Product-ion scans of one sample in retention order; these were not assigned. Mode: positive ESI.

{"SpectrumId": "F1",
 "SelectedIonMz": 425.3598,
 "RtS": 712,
 "peaks": {"425.3583": 1000, "176.0679": 96, "423.2291": 96, "378.2315": 76, "219.0744": 74, "151.0734": 62, "281.1979": 62, "190.1260": 59, "259.0888": 55, "291.1462": 55}}

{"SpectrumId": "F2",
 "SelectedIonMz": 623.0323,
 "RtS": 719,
 "peaks": {"540.0071": 1000, "623.0294": 927, "558.0155": 309, "477.9886": 307, "413.9748": 189, "476.0016": 182, "455.9882": 177, "393.9708": 149, "331.9520": 148, "415.9749": 124}}

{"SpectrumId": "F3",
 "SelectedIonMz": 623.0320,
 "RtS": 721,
 "peaks": {"540.0038": 1000, "623.0300": 881, "455.9858": 273, "477.9882": 186, "558.0034": 167, "415.9737": 163, "393.9738": 145, "413.9703": 142, "351.9527": 126, "475.9994": 117}}

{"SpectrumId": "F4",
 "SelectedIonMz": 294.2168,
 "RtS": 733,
 "peaks": {"249.1588": 1000, "294.2199": 474, "125.0720": 390, "221.1648": 314, "247.1499": 202, "250.1626": 156, "248.1470": 117, "137.0696": 95, "133.9746": 95, "193.1351": 95}}

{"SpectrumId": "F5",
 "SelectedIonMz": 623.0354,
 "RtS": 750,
 "peaks": {"623.0280": 1000, "540.0038": 984, "477.9864": 891, "455.9880": 598, "558.0174": 403, "393.9682": 282, "475.9961": 275, "331.9480": 232, "351.9648": 216, "541.0129": 210}}

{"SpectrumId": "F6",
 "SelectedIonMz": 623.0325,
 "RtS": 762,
 "peaks": {"623.0314": 1000, "540.0005": 741, "477.9836": 604, "558.0211": 418, "393.9710": 352, "353.9685": 237, "351.9579": 214, "337.1509": 195, "455.9849": 156, "287.9470": 149}}

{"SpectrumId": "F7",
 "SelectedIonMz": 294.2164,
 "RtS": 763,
 "peaks": {"249.1604": 1000, "221.1664": 372, "125.0696": 350, "294.2181": 311, "247.1452": 298, "250.1620": 223, "137.0691": 194, "248.1449": 157, "134.0992": 140, "193.1353": 95}}

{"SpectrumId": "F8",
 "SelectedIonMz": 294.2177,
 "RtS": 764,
 "peaks": {"249.1584": 1000, "294.2178": 408, "125.0713": 341, "221.1647": 306, "247.1452": 231, "250.1628": 170, "222.1073": 129, "194.1523": 120, "134.0993": 109, "137.0670": 106}}

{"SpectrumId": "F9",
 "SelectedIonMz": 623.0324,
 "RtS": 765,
 "peaks": {"540.0055": 1000, "623.0319": 777, "558.0134": 304, "455.9860": 190, "415.9767": 166, "477.9864": 154, "475.9931": 143, "210.9160": 142, "478.9897": 116, "211.0985": 113}}

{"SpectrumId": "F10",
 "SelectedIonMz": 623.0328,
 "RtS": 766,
 "peaks": {"540.0050": 1000, "623.0335": 805, "331.9562": 339, "559.0230": 245, "475.9891": 244, "415.9702": 228, "541.0149": 210, "477.9836": 192, "558.0191": 166, "393.9774": 163}}

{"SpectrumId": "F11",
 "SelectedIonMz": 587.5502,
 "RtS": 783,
 "peaks": {"587.5490": 1000, "247.9924": 48, "401.1970": 29, "309.1655": 23, "375.1260": 23, "585.5287": 23, "161.0206": 23, "274.0273": 23, "203.0614": 23, "547.2296": 22}}

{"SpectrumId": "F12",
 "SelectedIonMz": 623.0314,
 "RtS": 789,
 "peaks": {"623.0319": 1000, "540.0054": 988, "477.9875": 341, "558.0150": 333, "475.9929": 221, "393.9706": 193, "413.9753": 145, "455.9881": 139, "415.9710": 126, "331.9522": 122}}

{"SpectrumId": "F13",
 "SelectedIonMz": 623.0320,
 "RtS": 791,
 "peaks": {"540.0060": 1000, "623.0317": 976, "477.9895": 378, "558.0146": 354, "393.9700": 246, "475.9939": 222, "455.9878": 204, "413.9758": 165, "415.9710": 135, "331.9528": 119}}

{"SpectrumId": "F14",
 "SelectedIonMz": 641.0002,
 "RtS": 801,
 "peaks": {"602.0280": 1000, "622.0273": 870, "623.0425": 380, "155.0933": 275, "280.0743": 266, "466.4145": 260, "594.5092": 253, "518.3734": 244, "534.0715": 244, "420.9221": 240}}

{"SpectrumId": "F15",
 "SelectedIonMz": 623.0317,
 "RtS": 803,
 "peaks": {"623.0312": 1000, "540.0051": 916, "477.9890": 372, "558.0162": 287, "393.9701": 218, "475.9930": 209, "455.9870": 176, "413.9758": 140, "415.9730": 129, "331.9542": 116}}

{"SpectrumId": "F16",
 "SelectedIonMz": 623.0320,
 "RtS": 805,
 "peaks": {"540.0052": 1000, "623.0308": 881, "477.9876": 382, "558.0153": 329, "475.9930": 221, "455.9864": 191, "393.9701": 189, "413.9769": 144, "415.9716": 122, "331.9540": 119}}

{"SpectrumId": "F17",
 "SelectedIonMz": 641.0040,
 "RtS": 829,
 "peaks": {"602.0273": 1000, "640.9995": 472, "102.0540": 336, "622.0317": 321, "201.1010": 290, "166.0417": 202, "256.0288": 197, "603.0298": 185, "327.0198": 163, "553.3791": 163}}

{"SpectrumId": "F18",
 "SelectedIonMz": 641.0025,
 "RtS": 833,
 "peaks": {"602.0179": 1000, "603.0380": 172, "641.0045": 163, "582.0068": 139, "622.0272": 113, "321.9722": 99, "521.8846": 93}}

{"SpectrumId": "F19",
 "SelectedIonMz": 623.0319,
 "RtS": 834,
 "peaks": {"540.0054": 1000, "623.0316": 926, "477.9890": 364, "558.0167": 332, "475.9939": 243, "393.9706": 218, "455.9872": 191, "413.9767": 145, "415.9725": 127, "331.9536": 118}}

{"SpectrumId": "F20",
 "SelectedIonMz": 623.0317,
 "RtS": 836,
 "peaks": {"540.0054": 1000, "623.0311": 951, "477.9890": 375, "558.0164": 332, "475.9932": 255, "393.9696": 221, "455.9871": 184, "413.9764": 164, "415.9724": 139, "541.0085": 123}}

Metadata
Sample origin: Staphylococcus aureus
Mass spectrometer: maXis
Strain: JE2
Time: day 11
Treatment: monoculture
Material: culture supernatant
Extract: methanol-water (4:1)
Medium: BHI broth, anaerobic
Project: C.acnes and S.aureus BHI coculture
